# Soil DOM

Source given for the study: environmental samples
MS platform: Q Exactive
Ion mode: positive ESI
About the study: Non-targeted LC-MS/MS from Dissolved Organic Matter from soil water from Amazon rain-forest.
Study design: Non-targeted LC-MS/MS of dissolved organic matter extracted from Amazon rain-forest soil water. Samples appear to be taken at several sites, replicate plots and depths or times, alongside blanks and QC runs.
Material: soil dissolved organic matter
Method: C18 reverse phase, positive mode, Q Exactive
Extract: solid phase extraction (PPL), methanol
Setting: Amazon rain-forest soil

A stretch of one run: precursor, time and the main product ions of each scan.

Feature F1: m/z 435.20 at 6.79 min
99.0436	34
107.0851	49
109.0644	38
123.0796	37
131.0850	31
133.1004	32
135.0797	31
145.1007	35
159.1161	30
173.0955	35
215.1047	36
357.1694	31
417.1891	65
435.2034	100

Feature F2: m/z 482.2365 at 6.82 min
123.0798	58
133.1002	47
135.0793	47
173.0952	46
177.0903	46
189.0907	51
369.1691	56
387.1815	63
401.1941	45
415.1771	49
419.1666	47
419.2072	44
429.1851	56
447.2027	100

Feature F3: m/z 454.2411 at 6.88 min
173.0945	39
229.1213	41
341.1740	49
359.1478	59
359.1835	55
373.1596	46
377.1562	38
387.1844	39
391.1711	60
401.1955	66
405.1469	48
419.1593	100
419.2073	78
437.1734	67

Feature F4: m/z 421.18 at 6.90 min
109.0644	42
123.0799	36
135.0799	41
149.0955	30
151.0747	28
161.0952	28
177.0908	36
189.0903	31
255.1367	29
343.1529	43
361.1637	29
403.1669	42
403.2186	37
421.1781	100

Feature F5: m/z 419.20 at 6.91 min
95.0851	70
107.0853	68
109.0645	72
135.0801	78
149.0951	66
161.0958	80
173.0955	78
175.1111	64
341.1732	74
355.1891	61
359.1852	61
387.1860	78
401.1548	62
401.1949	100

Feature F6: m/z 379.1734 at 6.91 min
109.0645	27
123.0800	27
151.0748	28
213.1272	31
241.1216	29
273.1468	25
301.1415	32
319.1529	28
329.1367	25
343.1524	25
347.1476	33
361.1605	39
361.2033	34
379.1702	100

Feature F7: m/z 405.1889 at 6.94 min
107.0848	21
109.0644	22
135.0796	18
173.0947	18
267.1359	21
281.1519	18
309.1466	19
327.1574	26
341.1729	19
355.1529	18
373.1625	26
387.1771	48
387.2246	18
405.1872	100

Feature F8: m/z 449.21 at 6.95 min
93.0695	68
95.0852	73
107.0849	85
109.0643	73
121.1006	70
123.0801	86
133.1004	63
135.0798	100
149.0952	80
161.0956	62
173.0949	75
175.1112	63
371.1847	61
431.2030	79

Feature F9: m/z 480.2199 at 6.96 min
107.0851	40
109.0645	42
123.0799	45
163.0745	44
175.1111	39
339.1573	50
367.1518	39
381.2079	43
399.2192	59
417.1874	49
427.2164	63
445.1748	100
445.2257	70
463.1866	57

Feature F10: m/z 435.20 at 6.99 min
107.0852	35
109.0643	33
119.0851	26
135.0800	34
149.0955	28
165.0903	31
173.0953	26
175.1111	34
181.0853	25
189.0902	26
357.1681	46
403.1750	34
417.1848	38
435.2037	100

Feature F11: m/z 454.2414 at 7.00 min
135.0799	44
313.1413	40
341.1409	45
341.1707	46
359.1482	59
359.1810	50
373.1604	51
387.1378	41
387.1837	44
401.1950	57
405.1465	46
419.1603	100
419.2160	74
437.1766	65

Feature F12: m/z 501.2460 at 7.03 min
107.0853	74
109.0643	76
119.0847	70
123.0799	59
133.1005	59
135.0797	71
145.1011	70
151.0747	64
161.0956	64
173.0957	72
189.0900	57
201.0896	56
217.1214	58
483.2367	100

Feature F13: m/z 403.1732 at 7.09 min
107.0849	14
119.0851	13
175.1111	14
283.1309	18
297.1474	18
325.1415	19
325.1787	15
339.1576	16
343.1521	15
357.1642	18
357.2054	15
385.1584	33
385.2023	30
403.1715	100

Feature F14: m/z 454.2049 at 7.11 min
123.0798	43
139.0746	41
327.1577	41
341.1738	52
359.1845	61
369.1693	41
373.2021	50
387.1810	46
391.1691	59
401.1941	65
405.1499	45
419.1562	76
419.2138	100
437.1698	61

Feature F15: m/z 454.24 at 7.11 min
109.0645	45
341.1737	56
359.1462	56
359.1863	54
373.2021	62
387.1377	54
387.1855	48
391.1704	48
401.1969	71
405.1473	47
419.1552	60
419.2123	100
437.1663	52
437.2178	46

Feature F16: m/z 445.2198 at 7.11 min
93.0696	23
107.0852	23
119.0851	27
123.0800	21
135.0796	23
149.0955	20
175.0747	21
177.0897	21
187.1105	36
225.1271	23
363.1934	35
381.2049	30
409.1991	69
427.2096	100

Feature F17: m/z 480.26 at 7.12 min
107.0848	44
123.0799	39
135.0798	43
173.0954	35
175.1105	37
179.0699	38
381.2053	36
385.1622	40
399.2209	56
427.2148	68
431.1670	38
445.1699	57
445.2310	100
463.1884	53

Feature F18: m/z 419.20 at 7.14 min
107.0849	60
109.0644	48
119.0851	56
123.0798	54
125.0592	49
135.0798	73
175.1112	47
187.1107	49
217.1213	48
323.1623	47
341.1737	81
387.1818	100
401.1919	70
401.2322	50

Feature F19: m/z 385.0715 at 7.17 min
288.1240	4
289.1319	72
291.1376	2
303.1474	11
385.0718	100

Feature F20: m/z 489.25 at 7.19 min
95.0851	52
107.0852	65
121.1008	48
123.0800	59
133.1007	46
135.0802	59
149.0956	49
159.1160	46
161.0960	56
171.1160	46
173.0957	49
175.1112	55
189.0902	53
471.2340	100

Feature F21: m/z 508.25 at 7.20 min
107.0849	41
109.0642	39
121.1006	40
123.0799	47
133.1004	39
135.0798	59
151.0746	42
161.0955	38
175.1101	44
203.1059	41
427.2102	54
445.2211	39
455.1977	56
473.2152	100

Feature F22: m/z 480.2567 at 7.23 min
107.0851	40
119.0850	42
135.0799	40
161.0961	42
163.0748	38
175.1108	45
385.1603	46
399.1722	50
399.2226	49
427.2134	56
431.1677	40
445.1698	83
445.2324	100
463.1896	59

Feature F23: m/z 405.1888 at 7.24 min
107.0848	19
109.0642	18
133.1005	18
161.0954	20
199.1105	18
299.1618	19
309.1464	21
327.1571	29
341.1727	17
355.1543	26
373.1630	25
387.1768	29
387.2227	21
405.1877	100

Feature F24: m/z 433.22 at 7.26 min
107.0847	39
109.0641	45
119.0851	31
121.1006	30
123.0801	38
135.0799	31
145.1006	32
175.1111	33
187.1112	29
309.1462	30
355.1900	28
397.1992	28
415.2121	67
433.2226	100

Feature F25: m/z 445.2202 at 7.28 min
95.0852	43
107.0849	42
119.0851	60
133.1004	42
135.0798	41
149.0951	48
159.1165	47
173.0953	48
175.1111	40
177.0905	43
187.1099	45
381.2047	51
417.1513	41
427.2110	100

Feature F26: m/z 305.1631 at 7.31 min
262.1078	1
275.1163	11
288.1365	1
289.1319	1
290.1397	11
305.1630	100

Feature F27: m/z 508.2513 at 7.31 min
107.0852	41
123.0800	41
133.1007	39
149.0957	40
161.0954	41
163.0748	40
175.1108	40
177.0900	46
189.0902	39
191.1051	44
231.1370	44
427.2116	55
455.1965	59
473.2160	100

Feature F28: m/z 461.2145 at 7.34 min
95.0852	17
107.0850	19
119.0850	25
121.1007	18
123.0798	17
135.0795	24
149.0958	21
161.0952	18
165.0905	18
171.1160	18
187.1112	28
189.0902	21
443.1977	30
461.2176	100

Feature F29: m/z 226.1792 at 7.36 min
81.0697	21
83.0853	19
93.0695	10
95.0851	20
97.1008	14
107.0851	17
121.1006	15
163.1475	32
173.1317	10
180.1739	75
181.1579	12
198.1843	10
208.1686	11
226.1793	100

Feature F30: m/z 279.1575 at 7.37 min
83.0489	46
109.1007	58
135.0798	18
135.1161	19
151.0748	25
159.1161	18
163.0747	15
173.1317	38
177.1266	77
201.1264	36
205.1213	50
219.1371	98
229.1213	17
247.1318	100

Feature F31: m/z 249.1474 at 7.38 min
145.1008	18
159.1163	50
161.0956	21
171.1162	39
175.1111	21
185.1318	24
189.0903	21
189.1265	67
203.1058	21
203.1420	23
213.1267	23
231.1013	17
231.1370	41
249.1476	100

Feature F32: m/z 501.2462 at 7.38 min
95.0851	71
107.0848	100
109.0645	76
119.0851	77
121.1007	74
123.0798	69
135.0798	68
145.1007	71
149.0953	62
159.1164	72
161.0953	88
187.1109	72
189.0899	76
483.2297	89

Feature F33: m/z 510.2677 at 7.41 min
107.0852	64
109.0643	59
119.0851	60
121.1005	52
123.0797	51
135.0798	55
149.0956	52
159.1161	60
161.0953	55
179.1068	65
396.1432	52
457.2222	51
475.1888	65
475.2419	100

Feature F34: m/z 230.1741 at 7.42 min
81.0697	4
93.0695	6
95.0852	3
97.0644	6
107.0851	7
121.1005	3
135.1161	30
145.1006	3
152.1427	16
153.1267	20
163.1109	6
170.1532	6
180.1373	6
198.1479	100

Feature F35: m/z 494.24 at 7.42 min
95.0850	41
107.0849	47
109.0645	41
121.1005	41
123.0798	40
135.0800	38
145.1008	38
149.0956	41
161.0954	41
399.1782	42
441.2321	46
459.1906	100
459.2438	53
477.2057	44

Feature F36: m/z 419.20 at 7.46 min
95.0852	39
107.0852	38
109.0644	41
119.0850	39
123.0802	45
135.0798	59
161.0953	39
173.0952	47
175.1112	40
215.1060	38
327.0849	100
341.1724	39
387.1797	50
401.1945	73

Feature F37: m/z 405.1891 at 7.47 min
119.0853	16
135.0798	17
196.0595	21
225.1261	16
267.1362	16
299.1628	16
309.1475	16
327.1577	25
342.2048	40
355.1517	16
373.1614	35
387.1736	31
387.2217	27
405.1873	100

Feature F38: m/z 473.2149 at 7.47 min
93.0696	51
107.0852	62
109.0643	63
119.0849	54
123.0799	60
135.0797	62
145.1006	56
161.0958	65
163.1108	62
199.1109	52
217.1213	60
259.1314	72
437.2335	76
455.2487	100

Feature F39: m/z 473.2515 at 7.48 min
95.0850	27
107.0850	38
109.0643	29
121.1007	29
159.1161	31
161.0953	33
189.1263	27
199.1110	30
217.1225	34
259.1311	36
409.2378	45
437.2372	34
455.2483	52
473.2515	100

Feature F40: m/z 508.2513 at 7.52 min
95.0852	42
107.0849	44
109.0643	41
119.0850	46
135.0796	43
145.1003	45
149.0954	43
159.1163	44
161.0951	54
175.1112	48
187.1110	46
455.2509	65
473.2079	100
508.2477	41

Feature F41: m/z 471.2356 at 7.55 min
105.0695	49
107.0850	60
109.0643	55
123.0798	56
133.1006	53
135.0801	50
161.0958	66
165.0908	48
173.0954	48
175.1111	55
177.0906	49
189.0901	55
217.1215	56
453.2234	100

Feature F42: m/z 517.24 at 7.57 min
107.0849	51
119.0851	39
133.1008	45
135.0794	49
145.1004	45
147.0801	43
149.0957	47
159.1164	44
161.0959	48
173.0953	41
175.1113	44
187.1105	40
215.1061	42
517.2427	100

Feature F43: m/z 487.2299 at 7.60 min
81.0697	30
95.0851	33
105.0695	29
107.0850	32
109.0646	33
119.0852	41
135.0801	33
145.1009	34
149.0956	30
171.1159	34
175.1108	29
187.1108	29
469.2670	39
487.2346	100

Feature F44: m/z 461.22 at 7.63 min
107.0853	37
119.0852	33
121.1005	29
123.0800	30
133.1011	32
135.0798	34
145.1002	34
149.0954	38
173.0953	31
175.1110	29
187.1104	33
201.1264	28
443.2433	31
461.2149	100

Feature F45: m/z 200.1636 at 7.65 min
81.0697	100
85.0646	57
91.0538	10
95.0851	98
99.0800	11
105.0695	15
119.0850	16
121.1007	13
123.1163	19
137.1320	10
147.1162	66
165.1268	42
183.1372	23
200.1636	10

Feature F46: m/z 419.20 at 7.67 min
111.0800	27
119.0850	36
125.0956	29
161.0956	26
173.0953	28
175.1109	26
215.1066	30
227.1060	27
327.1577	30
341.1734	38
359.1843	26
387.1788	25
401.1910	49
419.2054	100

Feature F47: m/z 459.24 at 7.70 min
95.0852	69
107.0852	79
109.0643	60
119.0847	75
121.1008	78
133.1008	63
135.0799	65
149.0956	60
157.1008	64
159.1164	62
161.0958	61
173.0957	67
175.1111	64
441.2286	100

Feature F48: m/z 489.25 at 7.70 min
95.0852	73
105.0695	65
107.0850	79
119.0853	100
121.1006	66
123.0801	59
135.0796	61
145.1008	64
159.1169	72
175.1110	67
189.1266	57
203.1058	58
205.1217	58
471.2303	64

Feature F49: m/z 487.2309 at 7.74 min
95.0851	100
107.0853	90
121.1009	79
133.1011	92
135.0798	90
145.1007	88
147.0800	88
149.0957	81
157.1008	77
159.1163	87
161.0956	98
173.0963	99
173.1320	80
187.1111	84

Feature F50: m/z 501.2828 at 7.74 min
117.0906	4
119.0850	4
145.1007	4
157.1007	4
171.1160	5
173.0955	4
187.1110	4
189.1267	7
199.1111	6
217.1217	19
447.2513	5
465.2629	26
483.2734	100
501.2869	42

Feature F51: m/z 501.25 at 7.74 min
105.0694	4
117.0904	4
145.1006	4
157.1007	3
171.1162	4
173.0956	4
187.1108	3
189.1266	6
199.1111	6
217.1217	18
335.1990	4
447.2517	4
465.2632	21
483.2731	100

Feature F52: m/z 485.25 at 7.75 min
93.0696	70
95.0851	78
105.0696	74
107.0852	77
109.0644	75
121.1007	78
133.1003	74
135.0800	100
147.0799	82
157.1007	70
161.0955	76
175.1108	89
189.0903	85
421.2769	90

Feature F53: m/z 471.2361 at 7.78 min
93.0696	20
107.0853	24
121.1009	20
123.0800	20
135.0800	26
149.0956	24
161.0958	23
173.0956	22
175.0747	21
187.1108	20
191.1060	25
215.1063	22
453.2247	33
471.2413	100

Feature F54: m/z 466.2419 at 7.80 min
107.0852	38
137.0591	46
145.1008	41
151.0749	45
189.0897	46
353.1729	41
371.1843	48
385.2000	62
389.1958	39
399.1796	56
403.2111	38
417.1948	45
431.2046	100
449.2169	40

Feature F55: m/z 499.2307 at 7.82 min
95.0851	25
105.0695	28
107.0852	40
109.0647	24
119.0852	28
133.1006	31
135.0800	34
159.1165	27
173.0954	24
175.1109	25
189.1269	24
203.1056	25
481.2599	30
499.2264	100

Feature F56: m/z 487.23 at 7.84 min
95.0853	35
107.0852	59
111.0800	34
119.0852	35
121.1007	41
133.1008	48
135.0800	38
159.1164	45
161.0954	47
171.1163	34
175.1120	35
423.2587	37
469.2678	49
487.2287	100

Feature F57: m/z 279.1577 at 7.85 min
133.1005	3
135.0799	3
159.1164	4
163.0749	4
173.1318	12
177.0903	8
187.1110	3
191.1423	9
201.1265	12
205.1214	3
219.1372	12
229.1214	7
247.1319	100
279.1578	7

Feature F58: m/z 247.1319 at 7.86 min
133.1005	8
159.0799	8
159.1165	11
163.0748	10
173.1318	30
177.0904	15
187.0744	9
187.1107	14
189.0900	9
191.1423	16
201.1266	24
219.1372	21
229.1215	17
247.1318	100

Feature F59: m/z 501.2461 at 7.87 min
105.0695	67
107.0848	100
119.0848	71
121.1010	77
133.1005	66
135.0797	77
145.1010	75
149.0952	74
161.0958	83
173.0953	84
187.1113	69
199.1107	66
215.1059	70
483.2747	81

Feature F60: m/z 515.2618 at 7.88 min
107.0851	34
119.0855	29
121.1005	29
135.0799	32
137.0957	28
145.1006	29
151.0750	31
159.1167	30
161.0957	32
173.0958	28
175.1111	30
217.1213	28
497.2530	31
515.2640	100
